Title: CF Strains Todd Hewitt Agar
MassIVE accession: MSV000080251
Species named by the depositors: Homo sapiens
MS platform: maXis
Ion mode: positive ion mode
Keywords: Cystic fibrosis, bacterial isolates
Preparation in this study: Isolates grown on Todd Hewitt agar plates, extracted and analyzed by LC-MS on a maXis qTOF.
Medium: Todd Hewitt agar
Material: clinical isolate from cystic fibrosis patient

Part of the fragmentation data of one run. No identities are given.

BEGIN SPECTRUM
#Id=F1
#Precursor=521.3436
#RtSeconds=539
* 62.021: 4
* 148.129: 4
* 164.929: 4
* 165.090: 7
* 183.097: 4
* 209.116: 6
* 236.124: 4
* 237.144: 14
* 260.161: 5
* 279.148: 4
* 307.188: 42
* 308.191: 7
* 310.321: 4
* 325.652: 4
* 351.212: 7
* 352.212: 5
* 379.246: 61
* 380.247: 21
* 383.198: 4
* 396.203: 4
* 519.252: 8
* 521.344: 100
END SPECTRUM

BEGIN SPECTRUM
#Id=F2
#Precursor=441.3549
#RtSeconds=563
* 82.944: 8
* 84.080: 12
* 97.095: 10
* 109.098: 8
* 111.084: 12
* 135.126: 9
* 151.147: 13
* 161.132: 10
* 184.144: 8
* 205.000: 10
* 205.111: 7
* 217.106: 12
* 221.149: 9
* 269.336: 9
* 299.254: 18
* 327.154: 11
* 341.735: 9
* 355.340: 7
* 402.333: 9
* 439.196: 10
* 439.737: 11
* 441.355: 100
END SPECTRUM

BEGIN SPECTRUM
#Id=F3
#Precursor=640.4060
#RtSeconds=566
* 51.043: 27
* 69.881: 25
* 87.046: 31
* 127.039: 24
* 175.128: 41
* 186.119: 28
* 196.099: 24
* 200.117: 39
* 203.126: 28
* 221.134: 26
* 277.129: 26
* 325.103: 25
* 341.242: 24
* 373.178: 27
* 423.285: 24
* 443.249: 39
* 592.352: 27
* 600.157: 29
* 602.370: 25
* 637.382: 68
* 638.397: 35
* 640.408: 100
END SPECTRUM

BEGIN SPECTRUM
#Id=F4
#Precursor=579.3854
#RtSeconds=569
* 179.075: 11
* 189.808: 10
* 255.120: 10
* 282.279: 10
* 286.184: 10
* 331.279: 11
* 353.118: 14
* 411.314: 12
* 425.337: 10
* 432.715: 11
* 447.238: 20
* 464.270: 17
* 465.252: 30
* 466.249: 13
* 467.261: 22
* 468.276: 19
* 539.320: 19
* 540.330: 24
* 559.122: 13
* 576.375: 11
* 577.369: 45
* 579.384: 100
END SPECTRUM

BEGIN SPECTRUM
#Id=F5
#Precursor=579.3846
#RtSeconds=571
* 137.131: 8
* 159.134: 9
* 165.118: 7
* 184.888: 8
* 223.166: 8
* 279.045: 9
* 284.811: 7
* 285.810: 7
* 349.145: 8
* 355.138: 8
* 405.212: 8
* 449.261: 9
* 465.241: 21
* 466.244: 13
* 467.264: 29
* 518.381: 16
* 539.319: 15
* 539.395: 9
* 572.861: 8
* 576.391: 18
* 577.369: 52
* 579.383: 100
END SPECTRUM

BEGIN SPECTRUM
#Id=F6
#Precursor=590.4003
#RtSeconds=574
* 103.056: 12
* 118.062: 10
* 171.131: 10
* 177.080: 10
* 181.156: 13
* 183.064: 11
* 197.052: 14
* 285.112: 12
* 325.261: 10
* 336.364: 11
* 341.191: 10
* 351.259: 11
* 366.149: 10
* 391.288: 10
* 438.716: 13
* 440.227: 12
* 478.272: 30
* 531.369: 14
* 534.332: 10
* 537.303: 11
* 588.592: 10
* 590.404: 100
END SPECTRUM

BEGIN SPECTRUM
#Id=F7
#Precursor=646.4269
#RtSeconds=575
* 105.064: 8
* 153.005: 8
* 206.086: 8
* 234.146: 11
* 241.103: 15
* 260.170: 9
* 262.145: 11
* 280.152: 9
* 283.116: 14
* 300.786: 8
* 325.175: 9
* 403.200: 10
* 422.175: 8
* 459.268: 15
* 474.287: 9
* 534.302: 20
* 538.364: 8
* 586.401: 28
* 586.454: 8
* 587.409: 15
* 644.413: 33
* 646.427: 100
END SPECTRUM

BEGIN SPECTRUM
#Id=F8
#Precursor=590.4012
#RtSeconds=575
* 115.079: 16
* 132.019: 13
* 177.089: 20
* 221.106: 17
* 228.100: 14
* 236.171: 16
* 261.180: 14
* 279.271: 18
* 313.266: 13
* 327.359: 15
* 366.147: 23
* 416.410: 14
* 441.222: 16
* 478.274: 28
* 479.270: 20
* 535.351: 15
* 544.905: 14
* 547.470: 16
* 569.332: 17
* 587.546: 14
* 588.550: 14
* 590.404: 100
END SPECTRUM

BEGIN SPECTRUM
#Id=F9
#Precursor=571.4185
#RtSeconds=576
* 107.050: 11
* 115.081: 11
* 132.989: 11
* 149.023: 11
* 159.114: 10
* 160.041: 10
* 205.126: 11
* 233.118: 10
* 251.092: 14
* 259.127: 18
* 265.111: 11
* 284.290: 12
* 307.268: 10
* 311.288: 10
* 312.298: 10
* 330.343: 11
* 349.276: 10
* 450.339: 11
* 485.267: 14
* 542.426: 10
* 569.565: 12
* 571.418: 100
END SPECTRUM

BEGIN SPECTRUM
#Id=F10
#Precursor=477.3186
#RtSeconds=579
* 124.095: 9
* 125.091: 8
* 153.055: 38
* 160.976: 8
* 165.123: 9
* 179.179: 9
* 193.054: 8
* 209.010: 9
* 253.072: 9
* 291.119: 9
* 293.171: 10
* 311.289: 20
* 312.296: 23
* 347.173: 8
* 364.220: 9
* 365.195: 27
* 365.273: 9
* 367.227: 10
* 417.299: 11
* 418.291: 8
* 425.137: 8
* 477.320: 100
END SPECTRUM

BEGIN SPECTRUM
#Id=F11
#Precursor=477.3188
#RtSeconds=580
* 95.088: 11
* 97.061: 10
* 107.091: 14
* 143.090: 12
* 153.054: 35
* 154.153: 10
* 171.060: 16
* 174.075: 10
* 211.083: 16
* 248.064: 10
* 253.072: 19
* 273.212: 10
* 299.299: 11
* 305.172: 15
* 311.297: 14
* 337.208: 12
* 365.195: 35
* 367.199: 12
* 417.377: 10
* 475.321: 13
* 475.420: 10
* 477.318: 100
END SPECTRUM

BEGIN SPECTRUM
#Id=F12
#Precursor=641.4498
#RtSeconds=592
* 105.052: 13
* 119.088: 15
* 149.021: 15
* 165.128: 16
* 191.186: 14
* 205.097: 13
* 205.165: 17
* 224.145: 16
* 228.130: 17
* 249.126: 13
* 260.160: 14
* 280.159: 14
* 281.136: 36
* 310.304: 15
* 335.196: 25
* 368.179: 14
* 389.101: 16
* 413.268: 44
* 477.319: 72
* 478.051: 15
* 639.421: 17
* 641.446: 100
END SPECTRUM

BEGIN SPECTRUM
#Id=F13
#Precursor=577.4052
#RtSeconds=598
* 119.086: 21
* 123.087: 25
* 161.935: 22
* 163.068: 22
* 183.150: 20
* 183.169: 23
* 240.964: 22
* 247.170: 25
* 265.180: 33
* 335.222: 31
* 391.173: 31
* 407.279: 38
* 435.301: 28
* 462.280: 28
* 465.245: 46
* 467.257: 32
* 468.254: 21
* 521.298: 25
* 574.428: 37
* 575.405: 28
* 575.465: 37
* 577.404: 100
END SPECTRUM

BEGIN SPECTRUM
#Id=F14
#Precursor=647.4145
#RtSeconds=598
* 115.079: 14
* 131.139: 13
* 163.144: 13
* 165.162: 13
* 179.110: 14
* 183.115: 13
* 218.120: 21
* 219.140: 13
* 235.132: 19
* 245.118: 13
* 251.855: 17
* 256.173: 14
* 260.165: 15
* 263.195: 13
* 281.136: 29
* 320.158: 13
* 386.764: 14
* 433.287: 13
* 535.286: 17
* 587.401: 18
* 611.387: 14
* 647.415: 100
END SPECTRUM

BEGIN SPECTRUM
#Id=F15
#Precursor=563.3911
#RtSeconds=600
* 139.074: 15
* 175.107: 14
* 214.094: 15
* 262.132: 18
* 263.132: 15
* 265.166: 14
* 298.018: 15
* 300.318: 16
* 310.317: 35
* 321.201: 31
* 332.258: 14
* 349.247: 14
* 390.252: 14
* 407.273: 23
* 408.272: 21
* 451.268: 14
* 458.301: 14
* 560.363: 14
* 561.189: 16
* 561.322: 73
* 561.380: 50
* 563.392: 100
END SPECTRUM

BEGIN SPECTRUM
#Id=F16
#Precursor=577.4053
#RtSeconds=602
* 129.930: 4
* 143.844: 5
* 189.113: 5
* 199.128: 6
* 235.243: 5
* 237.146: 11
* 266.248: 5
* 338.416: 4
* 362.230: 4
* 363.250: 29
* 364.255: 15
* 379.246: 10
* 389.263: 10
* 403.282: 6
* 406.257: 4
* 407.277: 50
* 408.279: 21
* 436.306: 5
* 492.030: 5
* 575.417: 14
* 575.493: 5
* 577.406: 100
END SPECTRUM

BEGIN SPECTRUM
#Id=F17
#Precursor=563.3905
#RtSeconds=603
* 175.149: 10
* 176.069: 9
* 225.146: 10
* 237.147: 13
* 251.158: 9
* 286.177: 8
* 310.310: 8
* 321.214: 16
* 349.235: 35
* 350.239: 13
* 379.248: 31
* 380.246: 13
* 381.253: 11
* 389.992: 10
* 395.274: 9
* 396.307: 8
* 407.274: 17
* 409.289: 11
* 410.295: 8
* 560.388: 12
* 561.323: 27
* 563.390: 100
END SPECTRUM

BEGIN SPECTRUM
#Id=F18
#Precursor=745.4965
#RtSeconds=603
* 143.106: 19
* 157.120: 17
* 164.008: 16
* 184.071: 22
* 190.920: 16
* 259.131: 16
* 261.161: 17
* 321.657: 18
* 417.287: 16
* 439.266: 17
* 491.347: 22
* 573.358: 28
* 577.417: 23
* 578.414: 35
* 579.404: 19
* 603.533: 57
* 685.475: 36
* 686.475: 23
* 692.385: 16
* 741.495: 16
* 741.986: 20
* 745.493: 100
END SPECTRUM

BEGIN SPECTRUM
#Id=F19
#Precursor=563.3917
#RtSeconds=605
* 100.111: 4
* 133.084: 4
* 149.125: 4
* 169.065: 3
* 237.146: 14
* 238.148: 4
* 282.281: 6
* 309.338: 4
* 311.310: 5
* 321.206: 4
* 340.171: 4
* 349.233: 63
* 350.241: 11
* 379.246: 20
* 380.253: 8
* 395.285: 4
* 407.278: 23
* 408.277: 13
* 515.320: 5
* 561.324: 12
* 561.387: 4
* 563.391: 100
END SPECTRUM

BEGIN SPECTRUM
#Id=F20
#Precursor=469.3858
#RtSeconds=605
* 106.067: 3
* 135.010: 3
* 144.047: 3
* 147.115: 3
* 184.889: 6
* 190.906: 4
* 213.097: 3
* 239.178: 3
* 281.132: 3
* 295.265: 3
* 297.959: 4
* 336.810: 3
* 373.274: 3
* 427.353: 3
* 429.340: 3
* 431.344: 3
* 459.182: 3
* 466.349: 3
* 467.191: 3
* 467.368: 7
* 467.535: 3
* 469.387: 100
END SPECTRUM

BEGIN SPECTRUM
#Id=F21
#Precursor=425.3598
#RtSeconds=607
* 109.100: 6
* 179.794: 4
* 211.200: 4
* 212.094: 3
* 233.223: 4
* 263.024: 4
* 312.352: 3
* 370.063: 4
* 398.173: 4
* 405.209: 2
* 425.359: 100
END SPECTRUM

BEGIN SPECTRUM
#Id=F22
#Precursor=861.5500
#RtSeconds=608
* 415.174: 100
* 416.176: 16
* 471.236: 83
* 471.289: 8
* 472.238: 23
* 527.301: 74
* 528.305: 25
* 529.308: 9
* 563.226: 32
* 564.229: 12
* 581.239: 50
* 582.241: 16
* 583.366: 8
* 584.368: 7
* 619.287: 21
* 620.296: 11
* 637.298: 14
* 675.352: 23
* 693.368: 7
* 694.366: 8
* 731.416: 14
* 861.553: 8
END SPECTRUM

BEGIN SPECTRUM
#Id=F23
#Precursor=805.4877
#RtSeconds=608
* 147.074: 10
* 149.058: 19
* 205.120: 12
* 366.195: 10
* 415.172: 100
* 415.224: 10
* 416.176: 41
* 424.497: 11
* 471.238: 69
* 471.315: 10
* 472.241: 37
* 473.237: 11
* 527.302: 71
* 528.303: 37
* 563.224: 44
* 564.222: 15
* 581.241: 15
* 582.375: 10
* 619.289: 15
* 637.288: 13
* 676.466: 10
* 731.411: 20
END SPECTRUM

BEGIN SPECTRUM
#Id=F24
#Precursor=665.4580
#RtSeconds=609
* 84.983: 6
* 87.044: 7
* 183.098: 10
* 185.084: 6
* 203.140: 6
* 294.133: 8
* 307.180: 9
* 309.152: 6
* 325.198: 11
* 335.217: 10
* 353.228: 23
* 354.234: 10
* 363.250: 14
* 381.261: 14
* 477.318: 23
* 495.329: 20
* 496.330: 7
* 505.352: 16
* 506.348: 7
* 523.362: 10
* 604.475: 7
* 665.460: 100
END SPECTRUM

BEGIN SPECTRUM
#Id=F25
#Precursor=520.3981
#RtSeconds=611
* 143.835: 11
* 149.095: 18
* 175.107: 12
* 181.118: 11
* 190.120: 29
* 191.105: 40
* 192.116: 18
* 195.137: 11
* 209.117: 17
* 232.134: 16
* 233.140: 14
* 249.999: 12
* 250.144: 100
* 251.145: 23
* 278.142: 33
* 279.139: 19
* 296.149: 38
* 297.154: 16
* 408.275: 31
* 409.272: 13
* 518.334: 11
* 520.397: 32
END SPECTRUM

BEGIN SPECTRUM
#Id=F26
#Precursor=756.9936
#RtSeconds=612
* 87.042: 33
* 123.036: 16
* 171.100: 24
* 184.073: 27
* 203.125: 18
* 229.133: 16
* 254.102: 16
* 261.167: 25
* 262.173: 16
* 287.184: 17
* 316.204: 16
* 325.064: 16
* 338.153: 18
* 417.244: 21
* 567.516: 19
* 583.305: 16
* 592.377: 16
* 619.523: 17
* 691.438: 34
* 722.869: 16
* 754.524: 60
* 756.989: 100
END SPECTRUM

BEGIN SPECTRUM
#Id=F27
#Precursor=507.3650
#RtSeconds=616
* 112.121: 15
* 139.072: 16
* 149.028: 14
* 171.137: 12
* 185.151: 13
* 209.977: 12
* 218.100: 13
* 224.881: 15
* 242.844: 15
* 258.258: 14
* 261.173: 12
* 310.202: 11
* 325.193: 11
* 395.237: 42
* 417.291: 16
* 443.983: 14
* 449.929: 13
* 458.292: 11
* 494.574: 15
* 504.455: 12
* 505.340: 19
* 507.364: 100
END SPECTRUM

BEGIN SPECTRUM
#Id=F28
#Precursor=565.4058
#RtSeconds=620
* 190.900: 8
* 211.129: 11
* 234.151: 8
* 260.172: 9
* 281.299: 8
* 282.280: 42
* 283.279: 12
* 299.307: 17
* 300.300: 11
* 309.324: 10
* 310.311: 41
* 311.308: 14
* 327.338: 11
* 377.265: 60
* 378.268: 16
* 379.271: 8
* 381.259: 46
* 382.261: 14
* 400.190: 8
* 406.289: 9
* 446.137: 8
* 565.408: 100
END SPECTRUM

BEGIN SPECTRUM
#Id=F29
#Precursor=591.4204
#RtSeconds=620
* 153.131: 18
* 179.104: 9
* 211.054: 14
* 212.134: 9
* 237.138: 11
* 239.070: 9
* 282.262: 10
* 363.248: 9
* 375.250: 36
* 376.250: 11
* 394.262: 11
* 421.294: 20
* 433.292: 23
* 434.288: 19
* 449.311: 15
* 525.543: 9
* 588.440: 11
* 588.552: 30
* 588.874: 9
* 589.403: 100
* 589.560: 21
* 591.418: 83
END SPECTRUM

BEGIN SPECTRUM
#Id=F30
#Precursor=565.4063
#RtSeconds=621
* 97.102: 4
* 119.071: 3
* 211.131: 7
* 261.170: 3
* 281.296: 3
* 282.277: 22
* 283.283: 6
* 299.305: 7
* 309.321: 4
* 310.311: 15
* 311.323: 6
* 327.337: 4
* 328.344: 3
* 349.235: 14
* 350.240: 5
* 377.101: 3
* 377.266: 32
* 378.267: 14
* 381.259: 27
* 382.263: 11
* 405.302: 4
* 565.406: 100
END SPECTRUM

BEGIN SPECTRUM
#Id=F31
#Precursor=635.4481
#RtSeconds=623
* 87.046: 19
* 152.068: 12
* 191.902: 13
* 205.075: 14
* 215.139: 12
* 226.952: 13
* 272.201: 11
* 297.058: 11
* 377.299: 12
* 399.308: 11
* 404.377: 12
* 409.200: 12
* 412.097: 12
* 419.245: 21
* 490.075: 13
* 521.307: 25
* 522.322: 17
* 524.333: 12
* 565.416: 14
* 632.562: 16
* 633.436: 52
* 635.452: 100
END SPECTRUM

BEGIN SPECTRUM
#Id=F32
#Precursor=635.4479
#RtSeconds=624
* 132.101: 13
* 156.134: 13
* 177.091: 13
* 211.099: 11
* 233.178: 11
* 309.097: 13
* 344.788: 12
* 356.187: 12
* 363.185: 17
* 409.176: 19
* 410.194: 13
* 420.228: 11
* 449.331: 12
* 489.371: 12
* 521.307: 12
* 523.328: 13
* 631.551: 11
* 632.431: 15
* 632.496: 17
* 633.429: 57
* 633.521: 12
* 635.447: 100
END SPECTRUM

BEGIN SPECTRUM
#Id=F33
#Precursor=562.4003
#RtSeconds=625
* 107.969: 32
* 150.066: 22
* 176.072: 21
* 183.101: 28
* 239.009: 21
* 281.302: 35
* 282.278: 62
* 283.895: 21
* 299.305: 75
* 309.326: 34
* 310.309: 100
* 321.202: 24
* 363.170: 41
* 377.265: 49
* 381.253: 30
* 409.293: 29
* 476.308: 23
* 515.315: 21
* 541.366: 24
* 559.519: 85
* 560.389: 30
* 560.525: 67
END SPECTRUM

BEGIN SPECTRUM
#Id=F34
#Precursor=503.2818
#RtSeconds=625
* 82.946: 12
* 91.053: 12
* 107.965: 15
* 121.108: 15
* 158.961: 13
* 183.064: 13
* 243.137: 11
* 256.252: 12
* 271.146: 12
* 278.140: 14
* 338.197: 14
* 343.762: 18
* 393.219: 11
* 399.236: 27
* 420.358: 12
* 457.285: 27
* 458.278: 16
* 459.271: 13
* 465.268: 11
* 501.174: 14
* 501.433: 20
* 503.283: 100
END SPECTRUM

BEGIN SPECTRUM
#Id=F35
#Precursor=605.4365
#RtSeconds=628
* 123.056: 8
* 151.074: 8
* 213.105: 9
* 242.283: 8
* 255.076: 8
* 267.271: 8
* 284.820: 10
* 371.162: 9
* 381.254: 11
* 382.262: 8
* 435.305: 15
* 436.305: 15
* 463.338: 18
* 474.311: 8
* 490.308: 16
* 581.616: 9
* 583.713: 8
* 602.436: 44
* 603.436: 40
* 603.527: 8
* 603.595: 9
* 605.434: 100
END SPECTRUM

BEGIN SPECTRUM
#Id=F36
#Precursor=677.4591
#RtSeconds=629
* 111.117: 16
* 115.076: 15
* 185.113: 17
* 197.124: 14
* 209.902: 15
* 260.163: 26
* 307.196: 25
* 314.248: 15
* 321.208: 33
* 349.239: 17
* 364.261: 16
* 379.246: 29
* 380.251: 43
* 409.260: 14
* 423.870: 16
* 452.069: 16
* 455.241: 17
* 463.295: 33
* 521.343: 39
* 567.369: 17
* 675.456: 22
* 677.460: 100
END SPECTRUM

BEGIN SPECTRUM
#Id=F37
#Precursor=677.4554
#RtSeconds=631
* 172.116: 11
* 176.068: 11
* 180.117: 13
* 181.169: 11
* 190.900: 11
* 260.162: 13
* 305.886: 11
* 321.204: 20
* 349.230: 16
* 351.214: 20
* 352.213: 12
* 379.250: 25
* 380.293: 13
* 407.288: 13
* 463.305: 17
* 464.307: 13
* 521.331: 15
* 521.361: 17
* 551.398: 11
* 674.455: 12
* 675.443: 20
* 677.458: 100
END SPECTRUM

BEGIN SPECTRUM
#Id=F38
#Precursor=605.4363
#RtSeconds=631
* 151.074: 18
* 207.063: 13
* 258.107: 14
* 263.124: 14
* 266.183: 15
* 270.969: 13
* 373.239: 17
* 376.264: 14
* 407.276: 16
* 417.294: 24
* 463.341: 30
* 464.344: 16
* 487.007: 14
* 490.311: 18
* 491.311: 14
* 595.365: 13
* 602.432: 18
* 602.482: 23
* 603.039: 15
* 603.146: 13
* 603.414: 35
* 605.436: 100
END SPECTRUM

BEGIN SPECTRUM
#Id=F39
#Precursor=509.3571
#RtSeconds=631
* 140.062: 9
* 140.959: 8
* 147.006: 8
* 157.122: 11
* 172.037: 8
* 176.068: 8
* 182.891: 10
* 200.125: 10
* 245.796: 10
* 256.267: 13
* 260.865: 8
* 282.192: 9
* 283.267: 16
* 312.953: 9
* 318.786: 8
* 337.967: 9
* 371.155: 8
* 397.233: 21
* 470.323: 9
* 507.332: 10
* 507.387: 9
* 509.357: 100
END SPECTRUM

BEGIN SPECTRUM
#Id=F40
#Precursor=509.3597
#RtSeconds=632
* 115.079: 14
* 132.987: 9
* 135.008: 20
* 149.026: 10
* 175.041: 9
* 176.063: 9
* 224.916: 12
* 233.889: 10
* 237.138: 9
* 256.261: 22
* 259.941: 11
* 273.906: 10
* 274.268: 9
* 287.170: 8
* 363.780: 10
* 373.048: 9
* 397.233: 12
* 415.805: 9
* 488.289: 9
* 507.330: 15
* 507.468: 9
* 509.359: 100
END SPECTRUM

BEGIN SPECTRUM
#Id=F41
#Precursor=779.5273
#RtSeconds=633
* 73.027: 10
* 87.045: 14
* 117.089: 9
* 143.109: 7
* 146.982: 8
* 200.118: 8
* 246.146: 7
* 261.164: 7
* 307.188: 8
* 323.167: 8
* 325.201: 9
* 353.235: 10
* 394.749: 8
* 449.280: 14
* 467.297: 8
* 475.282: 9
* 477.322: 16
* 495.333: 11
* 619.412: 8
* 620.420: 10
* 637.440: 12
* 779.528: 100
END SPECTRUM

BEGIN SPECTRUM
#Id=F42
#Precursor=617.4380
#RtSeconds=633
* 175.028: 19
* 194.166: 12
* 230.258: 14
* 238.150: 12
* 260.166: 14
* 270.972: 12
* 310.188: 12
* 322.981: 11
* 323.954: 12
* 339.328: 14
* 374.216: 11
* 403.278: 41
* 404.289: 18
* 447.306: 28
* 448.318: 18
* 475.348: 27
* 507.287: 16
* 553.440: 12
* 615.446: 37
* 615.516: 19
* 615.584: 23
* 617.438: 100
END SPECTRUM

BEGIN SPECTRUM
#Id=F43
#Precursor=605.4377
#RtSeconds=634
* 87.044: 12
* 125.096: 15
* 192.036: 13
* 237.143: 20
* 251.155: 12
* 295.189: 12
* 360.183: 15
* 375.249: 26
* 379.240: 16
* 389.264: 31
* 390.267: 19
* 391.277: 17
* 407.272: 19
* 435.308: 26
* 436.307: 22
* 447.310: 31
* 449.360: 17
* 463.325: 13
* 545.087: 14
* 563.352: 14
* 603.422: 100
* 605.436: 77
END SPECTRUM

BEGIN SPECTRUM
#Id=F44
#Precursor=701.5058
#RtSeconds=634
* 120.086: 12
* 157.121: 22
* 176.063: 15
* 180.881: 12
* 233.178: 12
* 260.158: 12
* 262.125: 13
* 263.134: 11
* 279.126: 12
* 286.177: 11
* 310.311: 13
* 313.196: 12
* 418.994: 12
* 465.448: 11
* 563.503: 23
* 589.383: 19
* 618.515: 12
* 635.439: 12
* 698.409: 13
* 698.950: 16
* 699.452: 27
* 701.505: 100
END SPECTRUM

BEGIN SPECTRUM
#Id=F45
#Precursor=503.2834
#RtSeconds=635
* 116.068: 11
* 125.973: 13
* 169.003: 11
* 176.065: 15
* 176.143: 12
* 217.120: 11
* 239.107: 11
* 247.085: 11
* 252.881: 11
* 258.175: 11
* 261.132: 13
* 273.071: 13
* 279.139: 11
* 376.103: 12
* 394.974: 11
* 399.241: 19
* 405.297: 11
* 437.202: 12
* 457.277: 21
* 500.347: 12
* 501.431: 12
* 503.284: 100
END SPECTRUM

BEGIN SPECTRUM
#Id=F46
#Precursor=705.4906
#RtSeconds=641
* 132.120: 10
* 135.012: 9
* 158.963: 10
* 175.131: 9
* 260.162: 14
* 307.192: 9
* 335.210: 10
* 353.231: 14
* 363.238: 9
* 375.247: 14
* 393.254: 26
* 435.230: 11
* 469.321: 9
* 535.359: 10
* 537.375: 11
* 563.389: 15
* 589.395: 9
* 701.501: 22
* 702.424: 13
* 702.501: 26
* 703.513: 15
* 705.490: 100
END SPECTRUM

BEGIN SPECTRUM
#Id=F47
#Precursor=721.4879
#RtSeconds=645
* 96.091: 16
* 131.074: 17
* 139.050: 18
* 196.866: 16
* 207.070: 14
* 216.924: 19
* 231.195: 13
* 247.249: 13
* 267.082: 18
* 285.103: 22
* 313.282: 13
* 386.984: 15
* 466.145: 14
* 514.982: 17
* 577.522: 25
* 578.520: 38
* 579.539: 24
* 587.565: 13
* 718.451: 17
* 719.400: 31
* 719.476: 52
* 721.485: 100
END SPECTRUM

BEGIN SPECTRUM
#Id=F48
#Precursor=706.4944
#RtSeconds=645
* 175.171: 20
* 206.893: 24
* 234.175: 17
* 255.157: 17
* 258.160: 16
* 265.151: 27
* 272.176: 18
* 287.192: 15
* 300.798: 16
* 409.753: 20
* 499.242: 17
* 535.361: 21
* 546.380: 24
* 563.534: 16
* 564.393: 17
* 575.503: 16
* 578.521: 17
* 585.514: 19
* 646.462: 20
* 647.424: 19
* 704.983: 22
* 706.492: 100
END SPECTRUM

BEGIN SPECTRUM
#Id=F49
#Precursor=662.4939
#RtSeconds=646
* 159.132: 24
* 181.127: 22
* 184.909: 19
* 211.030: 19
* 260.166: 30
* 280.280: 20
* 309.248: 24
* 317.174: 19
* 354.165: 25
* 389.958: 20
* 407.277: 19
* 439.250: 20
* 492.334: 24
* 508.355: 24
* 527.909: 19
* 551.339: 24
* 552.312: 21
* 552.373: 34
* 553.356: 20
* 659.539: 21
* 660.468: 33
* 662.495: 100
END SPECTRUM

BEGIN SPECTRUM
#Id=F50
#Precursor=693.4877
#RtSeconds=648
* 83.087: 16
* 260.158: 16
* 286.177: 15
* 311.296: 13
* 349.243: 20
* 353.224: 15
* 363.251: 15
* 381.255: 24
* 391.282: 18
* 477.318: 27
* 505.355: 17
* 531.377: 16
* 533.388: 19
* 535.351: 14
* 551.409: 16
* 551.506: 25
* 552.506: 25
* 553.503: 16
* 561.417: 14
* 690.430: 15
* 691.473: 46
* 693.487: 100
END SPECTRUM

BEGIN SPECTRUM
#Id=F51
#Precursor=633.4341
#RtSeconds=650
* 158.959: 5
* 179.963: 6
* 207.144: 5
* 241.066: 5
* 244.928: 5
* 251.158: 6
* 291.231: 6
* 378.223: 6
* 391.171: 5
* 393.214: 5
* 409.182: 8
* 461.325: 18
* 462.349: 7
* 489.349: 6
* 521.307: 15
* 521.370: 6
* 573.924: 5
* 577.368: 6
* 630.470: 5
* 631.397: 8
* 631.452: 15
* 633.432: 100
END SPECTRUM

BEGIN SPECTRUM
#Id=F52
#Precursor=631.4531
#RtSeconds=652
* 79.923: 37
* 109.100: 30
* 211.062: 28
* 211.128: 29
* 223.057: 26
* 248.982: 26
* 269.022: 31
* 313.189: 26
* 332.055: 30
* 391.332: 26
* 407.274: 30
* 409.184: 30
* 417.266: 32
* 433.286: 69
* 465.208: 32
* 521.305: 89
* 523.324: 45
* 530.835: 26
* 534.382: 28
* 577.371: 31
* 629.496: 37
* 631.456: 100
END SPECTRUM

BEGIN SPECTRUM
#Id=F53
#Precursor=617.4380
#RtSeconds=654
* 177.089: 6
* 182.161: 4
* 184.887: 4
* 216.918: 4
* 237.148: 6
* 289.229: 4
* 312.911: 4
* 389.270: 4
* 391.287: 6
* 403.282: 30
* 404.290: 12
* 421.292: 5
* 433.295: 14
* 434.291: 9
* 449.313: 5
* 450.322: 4
* 471.338: 4
* 503.398: 4
* 553.389: 5
* 615.472: 4
* 615.584: 8
* 617.438: 100
END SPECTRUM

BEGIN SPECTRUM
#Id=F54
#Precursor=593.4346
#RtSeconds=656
* 184.889: 9
* 205.113: 8
* 214.905: 9
* 239.164: 11
* 253.934: 9
* 267.150: 9
* 285.813: 13
* 296.224: 9
* 310.311: 13
* 349.229: 14
* 377.264: 38
* 378.269: 19
* 381.263: 11
* 382.265: 13
* 405.298: 31
* 406.298: 23
* 409.288: 35
* 410.290: 20
* 590.069: 10
* 590.403: 9
* 591.543: 10
* 593.436: 100
END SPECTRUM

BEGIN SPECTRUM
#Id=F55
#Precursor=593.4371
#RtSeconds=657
* 97.102: 6
* 132.028: 6
* 340.350: 6
* 343.998: 6
* 368.164: 6
* 377.268: 14
* 378.276: 6
* 379.272: 5
* 381.262: 19
* 382.261: 6
* 405.297: 24
* 409.292: 24
* 410.293: 11
* 479.330: 6
* 483.281: 5
* 590.061: 6
* 590.800: 5
* 591.377: 6
* 591.414: 9
* 591.481: 7
* 591.540: 6
* 593.438: 100
END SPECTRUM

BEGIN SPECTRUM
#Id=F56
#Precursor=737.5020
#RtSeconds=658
* 137.141: 9
* 164.010: 12
* 193.115: 9
* 205.106: 9
* 239.086: 13
* 257.100: 9
* 287.187: 10
* 294.220: 10
* 298.028: 9
* 308.150: 10
* 415.224: 10
* 553.422: 9
* 623.376: 11
* 627.371: 9
* 675.488: 11
* 697.477: 11
* 732.846: 10
* 733.475: 14
* 734.501: 23
* 735.503: 100
* 735.607: 9
* 737.509: 17
END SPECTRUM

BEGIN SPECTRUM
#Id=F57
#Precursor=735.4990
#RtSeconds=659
* 147.079: 10
* 171.080: 12
* 190.910: 10
* 193.093: 11
* 195.004: 17
* 237.077: 23
* 239.088: 18
* 288.189: 12
* 296.369: 13
* 382.861: 11
* 421.142: 11
* 561.326: 14
* 591.538: 15
* 592.529: 16
* 623.374: 12
* 673.459: 14
* 685.853: 10
* 731.517: 25
* 732.523: 19
* 733.484: 56
* 733.995: 15
* 735.501: 100
END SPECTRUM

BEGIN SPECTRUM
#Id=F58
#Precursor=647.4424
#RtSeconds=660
* 104.998: 12
* 174.061: 7
* 175.107: 7
* 176.071: 13
* 199.131: 10
* 211.064: 7
* 229.076: 7
* 255.168: 9
* 286.143: 7
* 291.040: 9
* 304.156: 10
* 322.162: 8
* 350.162: 11
* 406.217: 13
* 410.769: 7
* 416.277: 7
* 418.721: 7
* 490.346: 8
* 519.373: 8
* 535.341: 8
* 645.480: 12
* 647.445: 100
END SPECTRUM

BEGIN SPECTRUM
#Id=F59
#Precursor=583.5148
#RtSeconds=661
* 82.940: 9
* 89.060: 5
* 99.077: 6
* 118.094: 5
* 158.964: 6
* 200.170: 7
* 225.116: 6
* 277.109: 6
* 280.259: 8
* 280.974: 6
* 282.275: 12
* 310.307: 6
* 343.198: 6
* 471.281: 5
* 503.512: 5
* 536.508: 6
* 549.597: 6
* 581.249: 5
* 581.369: 7
* 581.487: 6
* 581.553: 5
* 583.513: 100
END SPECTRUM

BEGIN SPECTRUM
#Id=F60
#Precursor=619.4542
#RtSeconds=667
* 148.935: 14
* 176.058: 16
* 186.127: 13
* 190.039: 15
* 226.949: 22
* 325.007: 14
* 338.962: 14
* 377.274: 16
* 378.262: 12
* 381.252: 12
* 383.319: 13
* 392.280: 12
* 424.374: 12
* 431.317: 13
* 432.303: 12
* 435.312: 14
* 446.033: 12
* 459.399: 14
* 573.356: 19
* 616.576: 12
* 617.401: 21
* 619.452: 100
END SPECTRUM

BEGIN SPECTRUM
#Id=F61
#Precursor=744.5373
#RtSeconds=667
* 118.084: 13
* 132.099: 9
* 153.055: 9
* 155.113: 8
* 176.985: 8
* 182.019: 9
* 229.071: 9
* 262.174: 9
* 326.284: 8
* 356.934: 8
* 458.279: 8
* 463.216: 9
* 502.283: 9
* 630.431: 13
* 699.418: 12
* 700.419: 9
* 700.538: 9
* 701.411: 14
* 741.500: 12
* 742.520: 31
* 742.998: 10
* 744.536: 100
END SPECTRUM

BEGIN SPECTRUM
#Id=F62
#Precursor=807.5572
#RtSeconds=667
* 203.132: 12
* 210.891: 10
* 222.141: 15
* 245.955: 11
* 260.127: 10
* 301.898: 11
* 307.181: 10
* 370.434: 10
* 373.209: 10
* 430.923: 11
* 464.304: 13
* 477.310: 19
* 495.321: 20
* 496.333: 13
* 619.416: 15
* 647.446: 18
* 648.438: 18
* 665.460: 12
* 698.530: 12
* 744.533: 12
* 805.543: 12
* 807.558: 100
END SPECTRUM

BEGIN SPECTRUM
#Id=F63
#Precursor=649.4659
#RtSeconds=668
* 46.936: 3
* 104.999: 3
* 185.080: 6
* 193.049: 4
* 195.065: 3
* 211.064: 4
* 212.062: 3
* 213.075: 11
* 229.067: 5
* 230.053: 3
* 253.068: 3
* 287.145: 3
* 425.217: 6
* 477.324: 4
* 535.324: 9
* 536.333: 3
* 537.335: 13
* 589.442: 11
* 590.451: 3
* 647.449: 41
* 647.592: 3
* 649.464: 100
END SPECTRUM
